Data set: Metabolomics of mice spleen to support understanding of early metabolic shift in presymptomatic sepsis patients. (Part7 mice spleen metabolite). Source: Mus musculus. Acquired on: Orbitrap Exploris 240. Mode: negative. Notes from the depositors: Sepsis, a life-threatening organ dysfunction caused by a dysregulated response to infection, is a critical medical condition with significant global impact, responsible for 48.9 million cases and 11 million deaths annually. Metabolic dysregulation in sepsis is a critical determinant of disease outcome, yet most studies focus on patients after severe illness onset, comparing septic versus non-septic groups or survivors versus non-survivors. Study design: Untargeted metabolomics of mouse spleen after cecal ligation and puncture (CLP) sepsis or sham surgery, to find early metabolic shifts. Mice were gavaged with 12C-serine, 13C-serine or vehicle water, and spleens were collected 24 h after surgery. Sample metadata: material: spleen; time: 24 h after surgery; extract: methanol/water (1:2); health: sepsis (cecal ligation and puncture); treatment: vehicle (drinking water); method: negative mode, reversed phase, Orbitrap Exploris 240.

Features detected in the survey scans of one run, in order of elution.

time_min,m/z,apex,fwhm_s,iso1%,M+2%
13.66,417.849,3.6e4,9,-,-
13.67,102.934,6.6e4,3,-,-
13.67,204.018,5.4e4,47,-,-
13.67,464.164,4.9e4,8,-,-
13.67,610.811,4.6e4,19,-,-
13.68,224.909,4.3e4,23,-,-
13.69,206.855,4.2e4,36,-,-
13.71,519.778,4.6e4,86,-,-
13.71,667.705,4.4e4,21,-,-
13.71,507.876,4.1e4,41,-,-
13.71,327.906,3.6e4,15,-,-
13.73,793.690,4.3e4,35,-,-
13.74,115.921,2.6e5,3,-,-
13.74,338.874,1.5e5,3,-,-
13.74,132.923,1.3e5,3,-,-
13.74,83.931,8.3e4,3,-,-
13.74,244.884,5.2e4,5,-,-
13.74,114.949,5.1e4,5,-,-
13.74,142.929,5.0e4,4,-,-
13.74,86.947,4.7e4,3,-,-
13.74,342.825,4.5e4,13,-,-
13.74,654.720,4.4e4,15,-,-
13.74,132.960,3.9e4,4,-,-
13.74,131.935,3.9e4,4,-,-
13.74,176.949,3.8e4,15,-,-
13.74,451.808,3.8e4,20,-,-
13.75,527.808,8.8e4,3,-,-
13.75,228.897,4.0e4,37,-,-
13.75,407.879,3.8e4,18,-,-
13.77,131.944,3.9e4,14,-,-
13.77,328.891,3.7e4,36,-,-
13.78,117.000,3.9e4,3,-,-
13.78,199.887,3.8e4,19,-,-
13.78,250.884,3.8e4,62,-,-
13.78,136.872,3.6e4,15,-,-
13.79,172.894,4.1e4,28,-,-
13.83,463.891,3.9e4,9,-,-
13.84,133.907,2.6e5,259,-,-
13.84,498.784,2.5e5,5,-,-
13.84,500.784,2.1e5,6,-,-
13.84,209.923,1.5e5,9,-,-
13.84,106.944,1.4e5,5,-,-
13.84,406.862,1.1e5,5,-,-
13.84,550.799,6.7e4,6,-,-
13.84,181.907,4.9e4,42,-,-
13.84,482.812,4.9e4,7,-,-
13.84,156.895,4.6e4,72,-,-
13.84,523.813,4.5e4,6,-,-
13.84,218.868,4.4e4,16,-,-
13.84,218.952,4.1e4,45,-,-
13.84,141.936,3.7e4,18,-,-
13.85,259.872,4.0e4,7,-,-
13.86,478.777,5.3e4,25,-,-
13.86,384.874,4.1e4,13,-,-
13.86,305.870,3.8e4,56,-,-
13.88,200.859,2.5e5,3,-,-
13.88,350.858,2.2e5,3,-,-
13.88,132.923,2.1e5,3,-,-
13.88,223.901,2.1e5,23,-,-
13.88,561.865,2.1e5,7,-,-
13.88,527.808,1.9e5,5,-,-
13.88,262.858,1.5e5,5,-,-
13.88,175.962,1.5e5,5,-,-
13.88,145.923,1.5e5,5,-,-
13.88,202.929,9.0e4,5,-,-
13.88,342.825,8.5e4,5,-,-
13.88,147.947,7.5e4,5,-,-
13.88,191.937,6.2e4,9,-,-
13.88,174.926,6.1e4,13,-,-
13.88,678.794,5.9e4,6,-,-
13.88,418.846,5.8e4,7,-,-
13.88,306.860,5.6e4,9,-,-
13.88,167.924,5.5e4,20,-,-
13.88,201.867,5.4e4,6,-,-
13.88,451.808,5.4e4,15,-,-
13.88,146.884,5.3e4,32,-,-
13.88,114.949,5.2e4,7,-,-
13.88,367.877,5.1e4,26,-,-
13.88,130.984,4.5e4,27,-,-
13.88,142.929,4.4e4,5,-,-
13.88,190.923,4.2e4,7,-,-
13.88,136.892,3.9e4,5,-,-
13.88,230.905,3.9e4,19,-,-
13.88,495.791,3.8e4,10,-,-
13.88,330.899,3.7e4,10,-,-
13.90,308.864,3.7e4,14,-,-
13.90,355.850,3.5e4,8,-,-
13.91,302.874,4.5e4,41,-,-
13.91,182.902,4.4e4,30,-,-
13.91,522.776,4.2e4,15,-,-
13.91,257.919,3.8e4,16,-,-
13.91,464.164,3.5e4,18,-,-
13.92,455.787,3.5e4,19,-,-
13.93,102.934,7.7e4,9,-,-
13.93,426.828,3.5e4,8,-,-
13.94,285.853,4.8e4,49,-,-
13.95,147.939,3.5e4,11,-,-
13.96,754.741,5.6e4,13,-,-
13.96,619.766,4.1e4,18,-,-
13.96,556.720,3.5e4,12,-,-
13.99,128.871,3.7e4,18,-,-
13.99,343.893,3.5e4,9,-,-
13.99,141.936,3.5e4,7,-,-
14.00,266.896,3.8e4,7,-,-
14.00,766.696,3.7e4,11,-,-
14.01,515.823,1.5e5,3,-,-
14.01,498.784,1.5e5,3,-,-
14.01,657.717,4.1e4,12,-,-
14.01,292.883,4.0e4,9,-,-
14.01,482.811,3.8e4,9,-,-
14.01,437.814,3.8e4,18,-,-
14.02,102.933,8.7e4,9,-,-
14.03,178.904,4.2e4,26,-,-
14.03,276.896,3.9e4,13,-,-
14.03,199.887,3.7e4,9,-,-
14.03,398.887,3.6e4,23,-,-
14.05,159.887,3.7e4,33,-,-
14.06,474.781,3.8e4,33,-,-
14.07,200.859,2.4e5,3,-,-
14.07,98.939,2.2e5,3,-,-
14.07,132.923,1.8e5,3,-,-
14.07,223.902,1.5e5,28,-,-
14.07,158.939,1.1e5,3,-,-
14.07,175.962,9.1e4,5,-,-
14.07,147.947,7.1e4,10,-,-
14.07,114.949,7.0e4,7,-,-
14.07,142.929,7.0e4,7,-,-
14.07,304.914,6.1e4,5,-,-
14.07,178.961,5.7e4,9,-,-
14.07,86.947,5.5e4,7,-,-
14.07,131.935,5.3e4,5,-,-
14.08,357.922,5.1e4,74,-,-
14.08,667.704,4.1e4,20,-,-
14.09,256.868,3.9e4,9,-,-
14.09,294.880,3.6e4,24,-,-
14.11,165.894,3.7e4,16,-,-
14.12,154.974,4.7e4,29,-,-
14.12,327.831,4.3e4,44,-,-
14.12,260.902,4.0e4,3,-,-
14.12,414.851,3.7e4,7,-,-
14.12,426.829,3.7e4,36,-,-
14.12,209.919,3.5e4,9,-,-
14.13,367.877,3.7e4,12,-,-
14.14,462.878,9.5e4,16,-,-
14.15,417.849,3.9e4,9,-,-
14.15,266.896,3.4e4,16,-,-
14.16,297.925,3.8e4,20,-,-
14.17,175.959,4.0e4,8,-,-
14.17,134.875,3.8e4,4,-,-
14.17,654.721,3.8e4,9,-,-
14.17,793.690,3.6e4,22,-,-
14.20,342.854,4.1e4,23,-,-
14.20,579.812,3.9e4,20,-,-
14.20,348.839,3.8e4,9,-,-
14.22,123.911,3.7e4,9,-,-
14.23,289.895,4.5e4,54,-,-
14.23,641.777,4.5e4,3,-,-
14.23,256.868,4.1e4,6,-,-
14.23,340.203,3.8e4,14,-,-
14.23,418.846,3.8e4,11,-,-
14.23,216.870,3.8e4,18,-,-
14.23,158.893,3.7e4,14,-,-
14.23,451.808,3.7e4,16,-,-
14.23,550.800,3.7e4,6,-,-
14.23,186.853,3.5e4,7,-,-
14.24,172.894,4.2e4,32,-,-
14.26,131.944,5.0e4,22,-,-
14.26,271.874,4.1e4,13,-,-
14.26,582.882,3.9e4,20,-,-
14.27,102.934,8.0e4,16,-,-
14.28,284.878,4.2e4,9,-,-
14.28,250.884,3.7e4,13,-,-
14.29,288.936,4.5e4,84,-,-
14.30,136.872,4.6e4,29,-,-
14.30,493.819,3.9e4,10,-,-
14.30,507.876,3.9e4,15,-,-
14.30,644.851,3.6e4,9,-,-
14.30,464.803,3.5e4,32,-,-
14.30,517.779,3.5e4,6,-,-
14.31,463.890,4.3e4,9,-,-
14.31,157.863,3.4e4,12,-,-
14.33,468.816,4.1e4,15,-,-
14.33,173.876,3.7e4,28,-,-
14.33,414.851,3.7e4,5,-,-
14.34,462.879,7.3e4,10,-,-
14.35,224.909,4.7e4,5,-,-
14.35,624.755,3.5e4,12,-,-
14.36,304.915,5.3e4,6,-,-
14.36,318.891,3.5e4,8,-,-
14.38,102.934,8.2e4,11,-,-
14.38,518.831,3.6e4,22,-,-
14.39,477.142,4.7e4,8,-,-
14.40,475.196,9.3e4,15,-,-
14.40,582.881,3.8e4,7,-,-
14.40,404.955,3.7e4,26,-,-
14.40,181.907,3.7e4,28,-,-
14.41,470.198,8.4e4,11,-,-
14.41,473.190,7.6e4,12,-,-
14.41,290.890,5.0e4,16,-,-
14.41,168.836,4.4e4,19,-,-
14.41,565.096,3.8e4,10,-,-
14.41,134.875,3.7e4,6,-,-
14.41,276.896,3.4e4,14,-,-
14.42,98.939,2.4e5,3,-,-
14.42,487.170,8.3e4,10,-,-
14.42,86.947,5.0e4,5,-,-
14.42,246.908,3.6e4,14,-,-
14.42,597.790,3.4e4,8,-,-
14.43,456.132,9.2e4,15,-,-
14.43,633.167,7.3e4,12,-,-
14.43,444.106,6.1e4,16,-,-
14.43,712.459,5.8e4,9,-,-
14.43,440.155,5.2e4,15,-,-
14.43,171.947,5.0e4,25,-,-
14.43,302.874,4.1e4,13,-,-
14.43,309.857,3.9e4,9,-,-
14.43,500.156,3.7e4,8,-,-
14.45,425.170,2.1e5,11,37,-
14.45,464.164,2.0e5,15,28,37
14.45,460.213,2.0e5,12,26,-
14.45,383.190,1.6e5,9,-,-
14.45,402.163,1.2e5,12,-,-
14.45,384.193,6.9e4,3,-,-
14.45,410.198,6.8e4,8,-,-
14.45,142.929,5.7e4,16,-,-
14.45,446.103,5.7e4,17,-,-
14.45,507.876,4.7e4,11,-,-
14.45,260.902,4.1e4,20,-,-
14.45,538.187,4.1e4,6,-,-
14.45,190.923,3.9e4,8,-,-
14.45,236.920,3.7e4,14,-,-
14.45,591.121,3.7e4,5,-,-
14.46,450.184,1.3e5,11,33,-
14.46,445.239,5.4e4,15,-,-
14.46,442.152,4.1e4,7,-,-
14.47,454.135,1.3e5,15,25,-
14.47,503.155,4.8e4,14,-,-
14.47,619.767,4.4e4,47,-,-
14.47,209.929,3.9e4,9,-,-
14.48,575.126,6.1e4,11,-,-
14.48,501.155,4.5e4,14,-,-
14.48,594.837,3.8e4,13,-,-
14.48,579.811,3.5e4,5,-,-
14.49,193.840,4.7e4,48,-,-
14.49,522.777,4.6e4,7,-,-
14.49,468.816,3.8e4,14,-,-
14.49,155.897,3.7e4,22,-,-
14.50,325.907,3.9e4,6,-,-
14.50,318.798,3.7e4,17,-,-
14.50,369.878,3.6e4,5,-,-
14.51,189.940,3.9e4,10,-,-
14.52,198.932,5.0e4,72,-,-
14.52,149.004,3.8e4,9,-,-
14.52,216.870,3.7e4,3,-,-
14.53,390.873,4.6e4,44,-,-
14.53,474.781,3.9e4,24,-,-
14.53,131.944,3.5e4,28,-,-
14.54,338.874,1.9e5,3,-,-
14.54,200.859,1.7e5,3,-,-
14.54,88.933,1.6e5,3,-,-
14.54,132.923,1.5e5,4,-,-
14.54,175.962,1.3e5,11,-,-
14.54,207.931,1.1e5,5,-,-
14.54,350.858,9.6e4,5,-,-
14.54,561.865,8.5e4,4,-,-
14.54,176.949,7.7e4,5,-,-
14.54,121.923,6.2e4,27,-,-
14.54,114.949,5.6e4,31,-,-
14.54,287.939,4.7e4,5,-,-
14.54,191.937,4.4e4,20,-,-
14.54,539.825,3.8e4,10,-,-
14.54,251.915,3.7e4,5,-,-
14.55,102.934,8.2e4,12,-,-
14.55,455.787,4.1e4,8,-,-
14.57,404.954,3.9e4,17,-,-
14.59,233.890,4.3e4,48,-,-
14.60,266.896,4.4e4,26,-,-
14.61,330.899,3.9e4,11,-,-
14.62,130.984,3.6e4,7,-,-
14.63,349.903,5.1e4,86,-,-
14.63,343.893,3.6e4,10,-,-
14.64,210.867,3.9e4,11,-,-
14.65,278.890,4.4e4,10,-,-
14.65,182.902,3.5e4,15,-,-
14.66,308.863,4.0e4,29,-,-
14.66,464.803,3.6e4,3,-,-
14.68,178.904,3.7e4,5,-,-
14.71,218.952,4.0e4,22,-,-
14.71,518.831,3.5e4,9,-,-
14.73,417.850,3.7e4,14,-,-
14.74,515.823,2.5e5,3,-,-
14.74,350.858,2.3e5,5,-,-
14.74,498.785,2.1e5,3,-,-
14.74,223.902,1.9e5,24,-,-
14.74,406.862,1.5e5,3,-,-
14.74,175.962,1.4e5,3,-,-
14.74,262.858,1.3e5,3,-,-
14.74,418.846,7.6e4,2,-,-
14.74,657.717,6.2e4,11,-,-
14.74,597.790,6.2e4,6,-,-
14.74,102.933,6.1e4,4,-,-
14.74,342.825,6.0e4,5,-,-
14.74,176.949,5.8e4,5,-,-
14.74,482.811,5.5e4,9,-,-
14.74,365.884,5.5e4,14,-,-
14.74,611.717,5.3e4,87,-,-
14.74,251.915,4.9e4,12,-,-
14.74,654.721,4.5e4,9,-,-
14.74,244.884,4.2e4,21,-,-
14.74,201.866,3.7e4,6,-,-
14.74,102.942,3.5e4,5,-,-
14.79,199.887,4.7e4,22,-,-
14.79,192.890,4.3e4,4,-,-
14.79,209.919,4.2e4,9,-,-
14.79,261.881,3.5e4,11,-,-
14.80,102.934,6.7e4,5,-,-
14.80,550.800,4.3e4,9,-,-
14.80,624.754,4.1e4,20,-,-
14.81,101.981,4.5e4,18,-,-
14.81,384.874,4.2e4,35,-,-
14.81,318.798,4.2e4,3,-,-
14.82,224.908,3.8e4,10,-,-
14.84,328.891,3.8e4,22,-,-
14.84,284.878,3.6e4,3,-,-
14.85,171.947,3.5e4,7,-,-
14.85,463.890,3.4e4,11,-,-
14.86,793.691,4.4e4,16,-,-
14.87,206.855,4.2e4,62,-,-
14.88,309.857,4.2e4,24,-,-
14.88,264.889,3.9e4,5,-,-
14.88,669.749,3.4e4,3,-,-
14.91,257.920,4.6e4,46,-,-
14.91,754.076,3.7e4,4,-,-
14.92,159.887,3.4e4,17,-,-
14.93,235.827,3.8e4,8,-,-
14.94,312.837,4.1e4,8,-,-
14.94,398.887,3.6e4,8,-,-
14.95,306.908,3.6e4,5,-,-
14.95,290.890,3.4e4,7,-,-
14.96,330.899,3.7e4,9,-,-
